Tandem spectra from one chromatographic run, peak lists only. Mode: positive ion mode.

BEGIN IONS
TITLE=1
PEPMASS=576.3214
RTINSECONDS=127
88.113 231
119.086 97
133.066 20
263.127 39
307.117 13
397.203 37
411.173 19
531.272 271
574.493 10
576.324 999
END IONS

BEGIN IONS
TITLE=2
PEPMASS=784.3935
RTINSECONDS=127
184.073 64
279.158 88
335.177 56
377.088 221
433.153 999
489.214 911
506.241 565
END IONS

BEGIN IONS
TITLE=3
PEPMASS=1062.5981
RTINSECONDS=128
473.271 38
531.364 59
532.333 999
553.257 97
554.257 125
END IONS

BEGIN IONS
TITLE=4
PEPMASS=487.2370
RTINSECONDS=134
146.981 11
149.033 15
151.050 31
197.013 9
217.099 90
235.110 166
281.071 142
341.303 17
341.323 7
427.196 10
429.369 7
431.168 6
487.237 999
END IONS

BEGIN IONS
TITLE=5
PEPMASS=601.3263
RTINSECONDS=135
59.065 10
71.062 107
119.083 19
146.974 8
184.075 56
185.076 21
309.146 11
323.286 11
345.210 180
533.281 12
541.127 10
546.338 19
546.367 49
601.322 999
END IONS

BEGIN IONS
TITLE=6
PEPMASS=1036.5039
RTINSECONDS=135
397.202 50
411.174 43
524.368 35
531.273 999
546.353 151
547.278 48
547.339 43
547.356 43
548.296 469
548.357 104
976.568 56
1036.506 522
END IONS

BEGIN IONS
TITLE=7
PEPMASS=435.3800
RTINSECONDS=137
59.063 190
80.947 18
102.135 7
117.017 7
165.031 55
183.043 15
184.074 15
229.004 62
347.305 17
377.204 20
379.084 13
379.106 13
417.353 18
435.379 999
END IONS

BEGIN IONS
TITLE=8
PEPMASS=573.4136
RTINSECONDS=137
146.980 29
261.049 19
317.186 38
367.318 13
368.314 20
453.194 23
487.281 14
513.200 14
513.293 16
514.295 102
543.333 43
543.358 20
546.349 24
573.413 999
END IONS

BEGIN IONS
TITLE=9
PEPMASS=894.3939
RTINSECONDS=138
546.354 18
594.166 55
616.175 34
638.156 604
656.168 74
894.398 999
END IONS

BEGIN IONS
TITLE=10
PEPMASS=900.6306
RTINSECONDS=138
487.277 50
546.353 999
644.318 141
737.439 53
840.543 399
END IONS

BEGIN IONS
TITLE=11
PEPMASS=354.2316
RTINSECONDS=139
295.195 999
336.220 89
337.220 59
354.233 264
END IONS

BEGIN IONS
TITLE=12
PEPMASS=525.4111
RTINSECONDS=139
86.098 56
104.108 249
105.111 102
125.000 92
166.063 36
184.073 835
185.076 476
258.110 53
259.112 31
341.305 42
342.309 132
448.289 66
507.364 999
523.706 91
END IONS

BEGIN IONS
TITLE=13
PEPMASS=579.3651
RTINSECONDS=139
301.141 999
301.211 118
579.365 130
END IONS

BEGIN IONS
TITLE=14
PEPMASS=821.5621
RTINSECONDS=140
104.111 32
262.085 35
487.275 68
546.355 386
547.368 87
554.323 97
554.349 65
554.832 43
565.328 26
682.440 37
682.464 76
682.954 59
737.435 102
821.562 999
END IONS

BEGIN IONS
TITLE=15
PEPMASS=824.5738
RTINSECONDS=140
465.235 127
487.278 93
546.351 651
568.333 75
824.573 999
END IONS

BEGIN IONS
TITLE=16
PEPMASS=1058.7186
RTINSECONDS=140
524.369 229
546.351 129
1047.733 999
1048.734 197
1058.720 682
END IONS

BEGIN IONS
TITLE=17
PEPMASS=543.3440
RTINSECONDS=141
104.108 74
162.945 11
240.098 11
341.305 33
447.219 14
459.217 35
503.244 19
506.290 25
506.358 133
507.352 10
513.808 39
514.302 9
541.613 13
543.344 999
END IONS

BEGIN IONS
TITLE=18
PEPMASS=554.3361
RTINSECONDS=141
104.104 40
104.111 43
321.029 36
377.088 108
433.147 47
487.272 106
496.338 388
506.296 45
524.395 46
537.194 105
537.462 47
546.348 321
547.349 59
554.337 999
END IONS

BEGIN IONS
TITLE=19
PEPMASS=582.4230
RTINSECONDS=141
184.073 116
506.360 92
524.370 999
582.423 136
END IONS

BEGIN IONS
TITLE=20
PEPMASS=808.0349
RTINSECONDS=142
487.279 187
546.353 999
547.356 90
808.034 273
END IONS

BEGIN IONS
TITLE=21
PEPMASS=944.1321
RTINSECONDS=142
104.107 62
487.277 64
488.290 23
524.364 29
546.352 376
547.334 16
547.376 19
816.018 220
816.513 101
840.562 17
901.449 14
901.490 26
902.476 17
944.132 999
END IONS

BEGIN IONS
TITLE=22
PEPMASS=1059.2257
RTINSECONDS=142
524.371 157
525.373 57
546.353 87
547.353 25
1047.734 546
1048.733 552
1049.735 59
1059.221 999
END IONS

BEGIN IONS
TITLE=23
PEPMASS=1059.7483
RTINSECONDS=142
524.371 255
525.373 129
526.377 33
546.355 112
547.360 86
1047.733 629
1048.739 999
1049.743 576
END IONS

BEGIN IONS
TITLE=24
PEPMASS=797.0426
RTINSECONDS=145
184.073 36
487.279 130
506.357 40
524.370 722
525.373 58
546.352 999
547.351 93
797.036 139
END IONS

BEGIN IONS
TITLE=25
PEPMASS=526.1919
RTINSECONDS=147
86.098 51
104.108 296
105.111 122
106.113 33
125.000 69
184.074 999
185.077 540
186.078 384
342.308 41
343.311 89
449.293 46
506.360 40
507.364 49
508.367 957
END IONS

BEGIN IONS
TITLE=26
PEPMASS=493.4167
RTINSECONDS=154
59.063 120
102.129 23
252.200 16
331.140 9
370.007 15
377.097 15
433.145 51
433.175 16
433.197 16
434.267 24
451.183 11
476.252 11
491.768 22
493.424 999
END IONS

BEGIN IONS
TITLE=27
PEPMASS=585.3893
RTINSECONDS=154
219.173 469
220.177 558
221.180 221
568.455 18
585.388 999
END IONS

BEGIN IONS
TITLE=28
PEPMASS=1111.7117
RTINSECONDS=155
546.352 999
637.302 117
654.332 51
972.476 44
1111.704 323
END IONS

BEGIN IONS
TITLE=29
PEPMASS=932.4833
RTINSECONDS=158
581.240 95
637.303 999
654.331 586
932.481 186
END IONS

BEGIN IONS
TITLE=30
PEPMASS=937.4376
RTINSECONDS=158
301.141 390
637.304 47
659.286 961
937.438 999
END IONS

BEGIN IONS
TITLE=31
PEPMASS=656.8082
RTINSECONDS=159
525.175 66
526.182 48
527.184 89
581.241 314
582.245 109
583.248 390
584.251 124
637.303 966
638.306 81
639.309 999
640.312 402
648.295 37
654.329 155
656.806 337
END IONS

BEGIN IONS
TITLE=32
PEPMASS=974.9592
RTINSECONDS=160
581.240 110
637.303 999
638.307 195
639.308 58
640.311 33
654.328 254
655.332 48
659.285 646
660.290 109
966.444 47
974.956 779
END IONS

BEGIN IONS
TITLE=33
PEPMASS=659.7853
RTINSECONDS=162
657.177 41
659.786 999
END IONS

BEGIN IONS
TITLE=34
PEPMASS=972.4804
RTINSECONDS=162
581.241 155
637.303 999
638.310 233
654.330 497
655.334 69
972.479 340
END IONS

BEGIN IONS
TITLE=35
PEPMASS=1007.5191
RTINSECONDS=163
88.113 45
354.339 31
369.298 254
370.301 230
371.304 106
581.244 92
637.300 999
638.304 161
654.330 249
660.293 34
724.408 953
725.404 89
947.519 175
1007.531 424
END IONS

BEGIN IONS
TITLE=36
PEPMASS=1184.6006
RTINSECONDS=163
397.200 52
531.273 999
548.299 119
637.302 132
654.327 60
1184.598 542
END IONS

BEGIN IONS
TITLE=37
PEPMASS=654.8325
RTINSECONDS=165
337.023 46
393.087 45
525.180 137
526.183 70
581.243 459
582.247 319
637.305 921
638.309 999
END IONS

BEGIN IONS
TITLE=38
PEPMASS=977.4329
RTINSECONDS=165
659.284 699
660.298 120
696.382 27
917.240 23
977.433 999
END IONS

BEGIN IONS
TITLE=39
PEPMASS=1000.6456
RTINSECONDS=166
151.096 257
347.315 404
364.341 999
637.311 64
659.301 40
1000.634 928
END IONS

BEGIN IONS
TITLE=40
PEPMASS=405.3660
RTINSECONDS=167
59.063 296
127.092 15
301.125 13
323.218 11
345.204 14
347.188 19
347.221 11
363.226 11
364.062 15
364.088 17
364.171 17
388.191 26
388.223 20
405.368 999
END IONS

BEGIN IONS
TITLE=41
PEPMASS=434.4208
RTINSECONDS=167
88.114 844
119.089 60
120.093 38
211.072 64
349.199 105
353.327 49
357.190 32
378.103 32
393.285 44
399.309 45
399.334 54
417.219 261
417.331 108
434.420 999
END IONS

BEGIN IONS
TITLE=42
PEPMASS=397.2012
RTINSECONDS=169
59.062 21
91.056 17
113.061 17
115.050 17
119.026 42
119.085 450
133.065 93
135.080 60
149.025 29
225.137 19
247.125 18
263.130 164
315.226 87
397.203 999
END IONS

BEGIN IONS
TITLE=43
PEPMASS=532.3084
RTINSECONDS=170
119.086 999
120.089 369
133.065 200
134.068 79
235.148 46
263.127 149
264.130 124
307.119 66
308.119 78
397.199 113
398.206 250
411.178 53
412.184 186
473.299 253
END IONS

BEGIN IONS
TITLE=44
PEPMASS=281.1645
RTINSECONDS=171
121.029 46
122.036 34
149.023 541
150.026 999
151.029 996
205.084 76
206.092 89
207.090 153
281.165 309
END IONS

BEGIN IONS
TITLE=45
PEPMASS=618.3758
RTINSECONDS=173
88.077 13
88.113 183
119.088 16
382.174 11
397.214 10
400.174 14
455.318 12
501.275 15
531.273 71
559.136 8
559.167 18
559.189 7
560.364 49
618.368 999
END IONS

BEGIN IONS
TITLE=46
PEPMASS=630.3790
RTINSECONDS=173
100.113 109
119.084 80
133.065 28
235.151 22
263.131 41
307.106 15
307.120 14
397.193 67
397.218 23
411.188 18
531.275 453
630.380 999
END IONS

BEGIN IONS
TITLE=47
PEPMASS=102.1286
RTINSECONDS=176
58.069 36
60.047 958
60.082 385
102.127 999
END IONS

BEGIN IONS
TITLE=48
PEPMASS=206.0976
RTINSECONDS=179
104.995 197
105.951 49
105.958 222
122.035 106
129.059 218
149.021 879
150.024 428
150.030 285
164.954 999
171.099 251
189.104 198
189.144 264
END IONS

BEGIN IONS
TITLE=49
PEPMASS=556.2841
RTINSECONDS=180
159.079 131
175.014 37
231.076 43
483.191 86
539.253 999
END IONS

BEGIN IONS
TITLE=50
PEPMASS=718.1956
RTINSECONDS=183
616.175 999
718.201 254
END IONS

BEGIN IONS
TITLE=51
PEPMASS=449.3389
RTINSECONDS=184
59.063 544
170.126 24
171.151 39
348.280 21
385.318 29
431.342 62
449.335 999
END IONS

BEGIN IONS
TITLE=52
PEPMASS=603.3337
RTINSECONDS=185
59.063 42
184.079 23
229.015 11
301.139 12
325.276 6
379.102 7
435.157 39
435.179 103
545.274 48
586.428 9
601.418 18
603.332 999
END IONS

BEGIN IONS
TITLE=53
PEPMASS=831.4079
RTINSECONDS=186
184.074 34
301.143 130
553.253 999
831.408 327
END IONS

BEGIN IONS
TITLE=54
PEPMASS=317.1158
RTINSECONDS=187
59.064 36
88.111 17
88.121 17
98.977 63
128.945 20
146.076 14
210.987 26
246.224 18
256.959 64
256.974 47
275.169 29
298.949 20
300.262 31
317.114 999
END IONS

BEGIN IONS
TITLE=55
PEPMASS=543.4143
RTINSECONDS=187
59.061 133
88.110 5
104.105 6
146.975 31
484.243 99
487.187 25
508.330 114
525.202 39
543.411 999
END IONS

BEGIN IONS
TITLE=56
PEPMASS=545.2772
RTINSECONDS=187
59.061 38
119.090 35
183.042 108
184.073 122
229.000 305
379.121 58
435.171 999
485.363 61
END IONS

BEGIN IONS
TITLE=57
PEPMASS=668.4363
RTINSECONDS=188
59.066 73
137.107 16
184.064 18
390.316 20
606.330 33
632.146 34
651.303 64
651.330 9
668.438 999
END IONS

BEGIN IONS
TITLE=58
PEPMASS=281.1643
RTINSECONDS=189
121.030 37
122.030 33
149.022 570
150.026 748
151.028 999
206.089 67
207.091 159
281.164 204
END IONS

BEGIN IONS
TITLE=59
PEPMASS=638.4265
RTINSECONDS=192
59.063 137
294.218 7
581.247 7
582.251 12
621.303 40
621.333 9
621.355 8
636.378 5
638.423 999
END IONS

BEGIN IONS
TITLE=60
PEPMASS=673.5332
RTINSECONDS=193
329.243 999
367.282 191
389.265 63
673.535 664
END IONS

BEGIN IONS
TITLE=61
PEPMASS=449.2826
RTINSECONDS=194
59.063 165
104.994 77
307.246 35
315.226 72
367.281 999
389.262 239
449.282 343
END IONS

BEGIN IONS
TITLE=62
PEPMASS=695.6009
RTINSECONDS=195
350.304 47
351.307 999
580.537 140
695.596 409
END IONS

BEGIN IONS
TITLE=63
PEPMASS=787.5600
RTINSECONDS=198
184.071 111
309.209 130
383.245 64
401.254 48
443.262 999
503.195 67
635.498 59
653.499 34
667.519 130
727.441 47
727.468 64
727.537 315
END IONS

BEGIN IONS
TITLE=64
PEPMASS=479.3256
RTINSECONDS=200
59.063 227
88.114 289
89.118 111
140.074 82
164.070 43
176.070 49
177.076 52
413.262 44
419.222 44
425.366 83
443.371 264
443.393 52
461.384 627
479.325 999
END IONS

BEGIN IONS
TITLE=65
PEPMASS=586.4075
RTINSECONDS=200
119.087 189
135.078 54
289.252 90
302.300 34
526.365 41
569.330 38
569.381 999
586.411 645
END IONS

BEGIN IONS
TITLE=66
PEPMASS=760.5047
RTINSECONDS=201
184.074 10
370.172 9
517.367 9
517.387 24
577.443 40
577.470 11
588.329 8
588.340 8
641.371 22
641.402 12
648.350 6
701.435 143
743.430 7
760.504 999
END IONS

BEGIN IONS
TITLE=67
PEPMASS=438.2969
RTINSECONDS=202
113.000 105
169.025 655
397.294 36
421.268 999
438.298 288
END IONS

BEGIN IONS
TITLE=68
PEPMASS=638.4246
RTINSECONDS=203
59.063 116
165.033 47
353.182 221
354.191 191
393.088 41
470.146 36
525.214 51
526.178 66
526.213 64
526.231 72
581.276 84
582.279 712
621.309 69
638.427 999
END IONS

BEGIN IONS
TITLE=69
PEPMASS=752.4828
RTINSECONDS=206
184.071 110
219.179 11
362.180 7
534.254 5
632.169 7
692.190 7
693.409 7
735.542 5
752.474 999
END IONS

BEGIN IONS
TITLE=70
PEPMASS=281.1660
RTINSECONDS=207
121.029 35
123.033 39
149.022 563
150.026 797
151.028 999
205.086 47
206.089 91
207.091 180
281.166 270
END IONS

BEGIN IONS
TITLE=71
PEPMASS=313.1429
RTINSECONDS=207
65.037 37
91.055 591
131.088 33
149.023 999
187.029 53
205.086 236
212.158 63
239.068 62
263.240 31
271.166 32
313.144 283
END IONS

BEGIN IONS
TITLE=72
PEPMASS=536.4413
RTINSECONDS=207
59.063 65
176.064 45
281.047 89
395.349 47
442.360 43
459.306 44
459.338 58
460.363 103
460.384 153
478.255 45
478.387 742
503.109 61
519.343 35
536.439 999
END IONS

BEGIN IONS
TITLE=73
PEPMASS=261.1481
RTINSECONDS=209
98.976 999
99.983 356
123.081 88
140.001 422
158.996 500
159.996 250
160.038 200
200.021 112
200.996 112
201.027 225
220.061 235
END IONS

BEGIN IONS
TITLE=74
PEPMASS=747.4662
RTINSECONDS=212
163.107 63
177.093 51
184.075 43
276.096 100
400.149 47
506.191 402
544.243 44
562.256 388
600.291 90
618.313 999
674.373 346
674.408 70
730.432 191
730.461 79
END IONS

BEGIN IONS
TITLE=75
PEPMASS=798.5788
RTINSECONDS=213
149.023 124
167.034 42
279.160 74
391.283 999
408.309 48
END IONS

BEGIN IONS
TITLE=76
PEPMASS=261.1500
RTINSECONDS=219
59.062 73
98.976 999
99.976 311
139.996 113
158.994 663
159.035 60
160.005 60
169.085 62
178.006 255
201.003 203
201.070 407
226.149 144
244.120 299
END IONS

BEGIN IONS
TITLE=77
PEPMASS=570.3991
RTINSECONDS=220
119.082 67
307.301 85
333.320 84
389.353 77
397.302 77
415.314 69
447.343 76
465.358 73
475.342 132
493.340 65
507.369 109
535.356 365
553.365 389
570.400 999
END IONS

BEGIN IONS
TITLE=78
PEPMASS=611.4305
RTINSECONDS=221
59.063 64
219.170 151
221.085 14
301.144 75
302.139 54
326.239 12
356.074 25
369.350 19
369.366 25
414.275 20
524.370 52
594.377 28
594.402 16
611.424 999
END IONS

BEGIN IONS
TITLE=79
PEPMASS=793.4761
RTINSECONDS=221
163.112 80
184.074 41
219.173 616
304.090 80
322.100 149
428.142 48
468.211 70
484.206 60
524.270 235
534.176 50
540.279 59
646.317 58
759.457 186
793.475 999
END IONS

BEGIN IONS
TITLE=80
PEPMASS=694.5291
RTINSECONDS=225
414.270 32
415.270 34
416.274 32
579.532 999
694.535 241
END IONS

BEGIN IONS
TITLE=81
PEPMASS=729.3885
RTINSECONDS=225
59.063 999
339.135 225
339.143 376
413.293 83
451.270 650
451.318 173
616.171 557
616.186 152
669.083 211
669.105 211
669.232 422
END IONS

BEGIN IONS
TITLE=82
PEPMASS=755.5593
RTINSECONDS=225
126.021 50
337.253 68
355.263 46
462.265 288
480.277 999
498.288 593
738.532 424
755.559 589
END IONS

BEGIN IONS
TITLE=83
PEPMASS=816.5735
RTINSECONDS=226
184.072 105
185.076 8
665.260 28
716.485 7
781.321 7
798.551 185
799.322 10
816.570 999
END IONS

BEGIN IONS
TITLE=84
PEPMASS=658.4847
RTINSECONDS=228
133.066 15
177.090 178
267.165 13
268.140 10
413.267 12
459.260 37
616.164 19
617.180 172
640.476 5
641.369 5
641.403 9
641.465 7
641.494 5
658.489 999
END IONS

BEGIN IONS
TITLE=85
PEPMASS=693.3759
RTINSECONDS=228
59.063 25
301.141 67
302.146 70
303.145 25
413.264 123
414.270 247
415.272 192
633.168 17
633.308 10
693.380 999
END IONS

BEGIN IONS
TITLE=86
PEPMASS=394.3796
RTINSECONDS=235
59.062 953
116.144 34
149.022 210
150.026 237
151.027 311
152.030 118
169.036 54
281.169 31
377.333 60
394.379 999
END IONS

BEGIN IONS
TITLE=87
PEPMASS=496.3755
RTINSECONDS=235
62.062 10
104.107 8
153.054 16
184.071 48
355.349 8
413.261 10
414.268 160
419.352 56
453.331 107
461.363 149
478.252 8
478.364 88
478.393 12
496.372 999
END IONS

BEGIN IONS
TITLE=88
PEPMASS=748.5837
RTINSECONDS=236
184.074 111
358.304 115
413.264 999
748.586 424
END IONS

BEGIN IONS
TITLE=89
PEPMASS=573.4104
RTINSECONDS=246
59.063 117
119.086 18
133.062 10
133.103 8
161.130 57
263.120 15
295.134 19
307.115 11
408.333 6
415.276 8
520.401 9
522.297 6
556.375 18
573.410 999
END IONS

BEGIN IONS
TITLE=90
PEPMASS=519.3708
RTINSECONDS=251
129.102 105
181.050 41
413.266 215
447.346 737
459.346 101
489.350 57
501.355 53
519.364 999
END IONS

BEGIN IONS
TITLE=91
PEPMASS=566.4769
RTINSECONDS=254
88.112 262
161.132 10
243.213 14
369.352 325
415.291 13
461.365 11
464.383 17
479.370 54
507.260 10
508.279 11
549.483 14
566.475 999
END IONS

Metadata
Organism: Mus musculus
Time: 16 weeks of age
Strain: C57BL/6
Treatment: high-fat diet
Material: plasma
Data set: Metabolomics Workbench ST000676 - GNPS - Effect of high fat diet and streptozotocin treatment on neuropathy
